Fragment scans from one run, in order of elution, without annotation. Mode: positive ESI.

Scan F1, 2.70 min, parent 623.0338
540.006 100
623.030 93
477.991 39
558.017 35
393.969 21
475.992 20
455.986 20
415.969 14
541.007 12
413.974 12
331.954 11
289.943 8
351.958 7
457.987 6
478.983 5
539.895 5
353.952 4
352.942 4
333.949 4
287.947 4
395.967 4
290.928 4
291.939 4
559.018 4
391.973 4
373.966 4
269.937 3
329.953 3
125.990 3
411.981 3
494.003 3

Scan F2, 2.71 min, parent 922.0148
922.015 100
301.070 12
790.003 4
302.065 3
790.981 1
789.947 1
300.985 1
678.877 1
303.069 1
302.144 1
670.993 1
300.969 1
512.114 1
360.106 1

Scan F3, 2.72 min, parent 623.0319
540.005 100
623.031 87
477.990 37
558.017 32
393.969 23
475.994 22
455.987 21
413.976 14
415.971 14
331.954 13
541.009 11
457.990 7
351.960 7
289.943 7
478.983 5
353.960 5
125.990 5
395.967 4
559.020 4
329.956 4
291.936 4
333.948 4
290.928 4
292.925 4
332.940 4
373.966 4
269.937 4
287.946 4
247.932 3
411.979 3
391.972 3
476.998 3

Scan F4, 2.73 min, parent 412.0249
223.059 100
191.033 55
332.067 54
300.037 54
164.076 15
238.957 12
333.066 12
299.960 10
301.048 9
191.065 9
192.029 8
207.014 8
169.134 7
239.038 7
224.064 7
190.989 6
174.023 6
160.036 6
301.009 5
154.971 5

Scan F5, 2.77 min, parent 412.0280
223.056 100
191.032 88
332.069 64
300.042 58
239.036 20
301.046 14
207.061 13
224.068 12
332.028 11
159.036 10
207.009 10
333.062 10
175.041 8
192.040 7
191.077 6
176.043 5
222.985 5
302.009 4
302.052 4
174.021 4
224.034 3
164.068 3
283.037 3
334.056 3
245.094 3
166.059 3
283.095 3
126.093 3
112.102 3
140.992 3
175.016 3
214.063 3
182.024 3
236.094 3
282.016 3
256.075 3

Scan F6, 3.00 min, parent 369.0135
339.223 100
250.944 66
318.010 66
341.241 65
359.251 61
319.104 59
303.132 49
325.025 48
313.940 47
331.211 47
323.086 46
311.945 45
207.017 42
281.054 41
161.130 41
259.051 41

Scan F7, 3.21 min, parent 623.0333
540.007 100
623.031 99
477.989 39
558.017 37
393.969 25
475.992 21
455.987 21
413.978 16
415.974 15
541.005 13
331.955 12
351.959 9
457.982 7
289.941 7
478.994 5
395.966 5
559.021 5
333.949 5
329.959 5
287.950 5
353.957 5
291.937 5
352.937 4
373.960 4
416.959 4
269.938 4
354.942 4
245.937 4
391.976 3
411.981 3

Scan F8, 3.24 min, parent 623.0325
540.006 100
623.034 85
477.987 39
558.017 32
475.994 23
393.973 23
455.986 19
413.976 15
415.975 13
331.952 12
541.007 11
289.943 10
351.958 8
457.981 6
290.925 5
269.939 5
333.947 5
353.958 5
478.991 5
311.949 4
373.964 4
395.962 4
329.955 4
559.012 4
287.950 4
291.940 4
352.951 4
245.934 4
391.978 4
204.975 3
411.982 3
125.991 3

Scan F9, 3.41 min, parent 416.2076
261.185 100
138.020 68
201.164 37
416.212 31
273.187 28
243.176 23
262.186 20
279.187 11
398.203 8
261.102 8
291.201 7
137.049 7
139.028 6
202.131 6
274.187 6
400.191 5
148.143 5
105.070 4
225.162 4
143.066 4
178.048 4
206.132 4
151.116 4
145.101 4
163.112 4
203.177 4
171.112 4
117.072 4
257.043 4
255.184 4
224.056 4
244.178 4
325.108 4
326.121 4
337.125 3
121.013 3

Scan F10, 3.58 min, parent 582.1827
582.184 100
439.247 29
564.258 25
395.251 24
564.174 18
566.211 16
279.991 10
565.260 9
457.263 9
580.189 9
297.997 9
458.264 9
440.250 9
565.149 6
439.166 6
546.127 6
562.170 5
536.150 5
247.086 5
297.140 4
549.171 4
261.987 4
492.164 4
141.099 4
395.183 4
300.015 4
440.183 4
224.131 4
522.207 4
564.098 4
558.009 3
434.229 3
352.039 3
171.106 3
176.118 3
267.184 3

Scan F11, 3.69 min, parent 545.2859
476.248 100
126.022 60
494.256 57
341.246 34
458.232 30
208.064 29
279.209 26
333.216 25
223.147 25
224.059 23
234.075 23
349.219 23
251.170 21
305.219 20
183.117 19
321.218 18
241.158 18
213.128 17
211.148 17
492.233 16
510.248 16
197.133 16
474.236 16
159.114 16
213.164 15
323.237 15
477.250 15
157.098 15
173.131 15
225.121 14
291.206 14
351.229 14
195.117 14
227.179 14
211.107 14
239.181 13

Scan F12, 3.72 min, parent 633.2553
255.112 100
301.116 79
283.109 23
256.115 16
257.128 15
302.120 14
303.130 13
241.097 12
242.105 5
284.107 5
227.117 4
240.092 2
273.120 2
236.058 2
213.110 2
285.115 2

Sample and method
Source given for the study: animalia
Mass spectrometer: maXis
Preparation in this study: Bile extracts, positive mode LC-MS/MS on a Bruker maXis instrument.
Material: bile
Method: positive mode LC-MS/MS, maXis
Project: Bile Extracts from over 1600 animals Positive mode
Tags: Bile Acids, Animals, Bile Salts
